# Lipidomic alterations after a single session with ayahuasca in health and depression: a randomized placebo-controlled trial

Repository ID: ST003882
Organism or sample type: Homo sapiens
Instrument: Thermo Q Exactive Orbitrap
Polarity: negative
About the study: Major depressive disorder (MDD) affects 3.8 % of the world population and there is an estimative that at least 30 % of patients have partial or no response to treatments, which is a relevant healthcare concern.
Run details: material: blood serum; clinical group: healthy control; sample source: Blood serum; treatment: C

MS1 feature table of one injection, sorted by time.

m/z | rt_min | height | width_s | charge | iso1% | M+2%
255.9490 | 10.33 | 3.8e5 | 49 | - | - | -
304.9643 | 10.33 | 3.0e5 | 38 | - | - | -
200.9452 | 10.33 | 2.9e5 | 19 | - | - | -
415.2337 | 10.33 | 2.2e5 | 34 | - | - | -
364.8890 | 10.33 | 2.1e5 | 12 | - | - | -
416.9416 | 10.33 | 1.8e5 | 7 | - | - | -
257.0520 | 10.33 | 1.7e5 | 10 | - | - | -
431.0302 | 10.33 | 1.7e5 | 26 | - | - | -
227.1291 | 10.33 | 1.5e5 | 4 | - | - | -
213.0257 | 10.35 | 3.9e5 | 73 | - | - | -
449.0981 | 10.35 | 2.4e5 | 54 | - | - | -
257.1396 | 10.35 | 2.1e5 | 34 | - | - | -
354.9259 | 10.35 | 2.1e5 | 9 | - | - | -
334.9388 | 10.35 | 2.1e5 | 5 | - | - | -
854.5915 | 10.35 | 1.7e5 | 6 | - | - | -
536.3880 | 10.35 | 1.7e5 | 8 | - | - | -
381.3375 | 10.36 | 2.7e5 | 24 | - | - | -
192.1394 | 10.36 | 2.4e5 | 10 | - | - | -
314.8735 | 10.36 | 2.3e5 | 12 | - | - | -
301.0777 | 10.36 | 2.2e5 | 14 | - | - | -
592.9213 | 10.36 | 2.2e5 | 15 | - | - | -
363.0427 | 10.36 | 2.1e5 | 7 | - | - | -
227.1654 | 10.36 | 1.6e5 | 8 | - | - | -
228.0455 | 10.37 | 2.3e5 | 9 | - | - | -
759.5659 | 10.37 | 2.1e5 | 9 | - | - | -
644.3577 | 10.37 | 1.9e5 | 28 | - | - | -
276.9315 | 10.37 | 1.8e5 | 17 | - | - | -
616.2713 | 10.38 | 3.3e5 | 30 | - | - | -
478.9854 | 10.38 | 2.7e5 | 19 | - | - | -
825.3080 | 10.38 | 2.5e5 | 4 | - | - | -
418.9548 | 10.38 | 2.3e5 | 23 | - | - | -
330.9471 | 10.38 | 2.3e5 | 19 | - | - | -
369.3012 | 10.38 | 2.3e5 | 18 | - | - | -
325.3113 | 10.38 | 2.0e5 | 4 | - | - | -
657.3157 | 10.38 | 1.7e5 | 9 | - | - | -
215.1290 | 10.38 | 1.5e5 | 6 | - | - | -
973.7835 | 10.40 | 2.8e5 | 5 | 1 | 76 | -
298.1565 | 10.40 | 2.0e5 | 12 | - | - | -
300.2627 | 10.40 | 1.9e5 | 5 | - | - | -
437.2761 | 10.40 | 1.9e5 | 4 | - | - | -
300.9122 | 10.40 | 1.9e5 | 14 | - | - | -
612.3669 | 10.40 | 1.7e5 | 5 | - | - | -
465.0405 | 10.40 | 1.7e5 | 4 | - | - | -
441.0178 | 10.41 | 1.9e5 | 6 | - | - | -
661.5262 | 10.42 | 2.4e5 | 8 | - | - | -
312.8992 | 10.43 | 3.9e5 | 26 | - | - | -
819.3128 | 10.43 | 2.9e5 | 14 | - | - | -
487.2907 | 10.43 | 2.9e5 | 9 | - | - | -
431.2287 | 10.43 | 2.5e5 | 6 | - | - | -
377.0039 | 10.43 | 2.5e5 | 23 | - | - | -
465.4311 | 10.43 | 2.5e5 | 15 | - | - | -
766.3426 | 10.43 | 2.5e5 | 17 | - | - | -
401.2182 | 10.43 | 2.4e5 | 39 | - | - | -
490.8190 | 10.43 | 2.3e5 | 15 | - | - | -
269.0132 | 10.43 | 2.2e5 | 7 | - | - | -
300.0806 | 10.44 | 3.7e5 | 7 | - | - | -
294.8885 | 10.44 | 3.7e5 | 27 | - | - | -
373.0105 | 10.44 | 3.1e5 | 33 | - | - | -
319.0339 | 10.44 | 2.8e5 | 33 | - | - | -
183.0330 | 10.44 | 2.7e5 | 34 | - | - | -
397.9312 | 10.44 | 2.4e5 | 30 | - | - | -
572.8231 | 10.44 | 2.3e5 | 9 | - | - | -
217.0170 | 10.44 | 2.1e5 | 11 | - | - | -
187.0976 | 10.44 | 2.1e5 | 44 | - | - | -
141.0243 | 10.44 | 2.1e5 | 14 | - | - | -
592.5754 | 10.45 | 3.9e5 | 16 | - | - | -
328.9591 | 10.45 | 3.5e5 | 41 | - | - | -
375.2937 | 10.45 | 3.2e5 | 22 | - | - | -
766.2879 | 10.45 | 3.1e5 | 20 | - | - | -
695.6303 | 10.45 | 3.0e5 | 5 | - | - | -
351.2207 | 10.45 | 2.4e5 | 11 | - | - | -
376.8914 | 10.45 | 2.3e5 | 13 | - | - | -
402.9980 | 10.45 | 2.2e5 | 10 | - | - | -
412.9505 | 10.47 | 3.9e5 | 45 | - | - | -
661.3477 | 10.47 | 3.5e5 | 16 | - | - | -
202.0296 | 10.47 | 3.0e5 | 5 | - | - | -
769.3167 | 10.47 | 2.9e5 | 12 | - | - | -
437.0258 | 10.47 | 2.8e5 | 29 | - | - | -
216.9890 | 10.47 | 2.2e5 | 10 | - | - | -
829.2839 | 10.47 | 2.1e5 | 6 | - | - | -
522.2392 | 10.47 | 2.0e5 | 9 | - | - | -
243.1603 | 10.47 | 2.0e5 | 10 | - | - | -
621.2619 | 10.47 | 1.8e5 | 5 | - | - | -
468.8370 | 10.48 | 2.4e5 | 9 | - | - | -
430.8355 | 10.48 | 2.3e5 | 9 | - | - | -
676.2925 | 10.49 | 4.1e5 | 22 | - | - | -
302.9992 | 10.49 | 3.9e5 | 51 | - | - | -
663.6297 | 10.49 | 3.8e5 | 10 | - | - | -
643.5550 | 10.49 | 3.4e5 | 30 | - | - | -
711.3426 | 10.49 | 3.1e5 | 18 | - | - | -
686.5686 | 10.49 | 2.9e5 | 11 | - | - | -
299.1497 | 10.49 | 2.8e5 | 14 | - | - | -
271.2283 | 10.49 | 2.1e5 | 7 | - | - | -
253.2173 | 10.49 | 2.1e5 | 9 | - | - | -
537.0161 | 10.49 | 2.0e5 | 10 | - | - | -
711.3043 | 10.50 | 3.4e5 | 32 | - | - | -
556.8572 | 10.50 | 3.4e5 | 36 | - | - | -
733.5662 | 10.50 | 2.8e5 | 15 | - | - | -
459.3275 | 10.50 | 2.8e5 | 51 | - | - | -
316.9246 | 10.50 | 2.6e5 | 6 | - | - | -
619.3501 | 10.50 | 2.6e5 | 8 | - | - | -
603.3246 | 10.50 | 2.5e5 | 9 | - | - | -
255.9606 | 10.50 | 2.3e5 | 11 | - | - | -
201.0768 | 10.50 | 2.0e5 | 12 | - | - | -
561.3258 | 10.50 | 2.0e5 | 4 | - | - | -
245.1031 | 10.50 | 2.0e5 | 14 | - | - | -
325.3112 | 10.50 | 2.0e5 | 4 | - | - | -
276.9588 | 10.50 | 1.9e5 | 9 | - | - | -
124.8492 | 10.50 | 1.9e5 | 8 | - | - | -
762.5995 | 10.51 | 4.1e5 | 9 | - | - | -
350.8502 | 10.51 | 3.8e5 | 36 | - | - | -
306.0268 | 10.51 | 2.8e5 | 15 | - | - | -
471.2809 | 10.51 | 2.7e5 | 11 | - | - | -
925.6297 | 10.51 | 2.5e5 | 11 | - | - | -
362.9820 | 10.51 | 2.4e5 | 4 | - | - | -
420.9165 | 10.51 | 2.4e5 | 10 | - | - | -
621.0014 | 10.51 | 2.4e5 | 14 | - | - | -
447.3335 | 10.51 | 2.1e5 | 6 | - | - | -
124.8478 | 10.51 | 1.9e5 | 13 | - | - | -
314.9157 | 10.53 | 3.5e5 | 41 | - | - | -
550.8401 | 10.53 | 3.4e5 | 34 | - | - | -
407.2830 | 10.53 | 3.1e5 | 13 | - | - | -
727.2822 | 10.53 | 2.8e5 | 16 | - | - | -
483.0019 | 10.53 | 2.7e5 | 11 | - | - | -
390.8429 | 10.53 | 2.5e5 | 13 | - | - | -
671.2957 | 10.53 | 2.4e5 | 5 | - | - | -
465.5757 | 10.53 | 1.8e5 | 9 | - | - | -
144.1109 | 10.53 | 1.7e5 | 6 | - | - | -
366.2701 | 10.54 | 2.2e5 | 6 | - | - | -
275.9716 | 10.54 | 2.2e5 | 5 | - | - | -
445.2573 | 10.55 | 3.8e5 | 14 | - | - | -
769.3672 | 10.55 | 3.7e5 | 8 | - | - | -
598.3514 | 10.55 | 3.5e5 | 21 | - | - | -
336.9520 | 10.55 | 3.5e5 | 46 | - | - | -
537.2922 | 10.55 | 2.7e5 | 12 | - | - | -
375.8944 | 10.56 | 3.9e5 | 31 | - | - | -
378.9850 | 10.56 | 3.2e5 | 18 | - | - | -
496.8906 | 10.56 | 3.1e5 | 31 | - | - | -
338.9136 | 10.56 | 2.8e5 | 34 | - | - | -
350.9479 | 10.56 | 2.8e5 | 11 | - | - | -
500.9169 | 10.56 | 2.2e5 | 9 | - | - | -
369.3010 | 10.56 | 2.2e5 | 4 | - | - | -
331.1763 | 10.56 | 1.9e5 | 9 | - | - | -
315.9276 | 10.57 | 3.6e5 | 32 | - | - | -
360.0168 | 10.57 | 2.9e5 | 29 | - | - | -
196.9943 | 10.58 | 4.0e5 | 53 | - | - | -
621.4737 | 10.58 | 4.0e5 | 9 | - | - | -
561.4522 | 10.58 | 3.5e5 | 7 | - | - | -
203.9908 | 10.58 | 3.5e5 | 43 | - | - | -
300.0813 | 10.58 | 3.4e5 | 6 | - | - | -
442.9800 | 10.58 | 3.2e5 | 44 | - | - | -
413.2200 | 10.58 | 2.7e5 | 3 | - | - | -
595.2767 | 10.58 | 2.5e5 | 12 | - | - | -
217.0169 | 10.58 | 2.1e5 | 9 | - | - | -
750.3043 | 10.60 | 3.5e5 | 26 | - | - | -
435.8610 | 10.60 | 3.5e5 | 24 | - | - | -
630.3422 | 10.60 | 3.3e5 | 29 | - | - | -
156.9441 | 10.60 | 3.2e5 | 47 | - | - | -
268.9016 | 10.60 | 2.5e5 | 33 | - | - | -
194.9887 | 10.60 | 2.2e5 | 5 | - | - | -
476.9086 | 10.60 | 2.0e5 | 5 | - | - | -
290.8836 | 10.61 | 3.3e5 | 30 | - | - | -
510.9184 | 10.61 | 3.3e5 | 43 | - | - | -
621.2079 | 10.61 | 3.3e5 | 31 | - | - | -
557.3003 | 10.61 | 2.9e5 | 18 | - | - | -
487.2904 | 10.61 | 2.7e5 | 10 | - | - | -
314.8734 | 10.61 | 2.4e5 | 11 | - | - | -
689.3089 | 10.61 | 2.1e5 | 8 | - | - | -
807.3333 | 10.61 | 2.0e5 | 5 | - | - | -
707.6558 | 10.61 | 2.0e5 | 8 | - | - | -
511.3311 | 10.62 | 4.0e5 | 24 | - | - | -
284.0305 | 10.62 | 3.6e5 | 47 | - | - | -
428.9152 | 10.62 | 3.5e5 | 43 | - | - | -
567.3793 | 10.62 | 3.5e5 | 19 | - | - | -
612.3671 | 10.62 | 3.1e5 | 16 | - | - | -
697.3277 | 10.62 | 2.9e5 | 9 | - | - | -
259.1551 | 10.62 | 2.5e5 | 10 | - | - | -
484.3129 | 10.62 | 2.5e5 | 18 | - | - | -
437.2761 | 10.62 | 2.1e5 | 17 | - | - | -
141.0532 | 10.62 | 1.7e5 | 9 | - | - | -
121.9441 | 10.63 | 4.0e5 | 47 | - | - | -
572.8768 | 10.63 | 3.3e5 | 26 | - | - | -
375.2936 | 10.63 | 2.6e5 | 6 | - | - | -
726.2859 | 10.63 | 2.3e5 | 6 | - | - | -
300.2627 | 10.63 | 1.8e5 | 4 | - | - | -
668.6031 | 10.64 | 3.9e5 | 21 | - | - | -
357.1920 | 10.64 | 2.5e5 | 16 | - | - | -
950.6090 | 10.64 | 2.2e5 | 6 | - | - | -
608.4537 | 10.66 | 3.5e5 | 3 | - | - | -
334.9385 | 10.66 | 3.0e5 | 24 | - | - | -
597.2176 | 10.66 | 2.9e5 | 21 | - | - | -
224.9929 | 10.66 | 2.4e5 | 18 | - | - | -
301.0109 | 10.66 | 2.4e5 | 14 | - | - | -
750.3351 | 10.66 | 1.6e5 | 4 | - | - | -
724.2877 | 10.67 | 4.0e5 | 25 | - | - | -
472.9171 | 10.67 | 3.9e5 | 43 | - | - | -
334.9930 | 10.67 | 3.3e5 | 42 | - | - | -
816.5761 | 10.67 | 3.3e5 | 36 | - | - | -
416.9416 | 10.67 | 2.8e5 | 33 | - | - | -
301.0779 | 10.67 | 2.5e5 | 4 | - | - | -
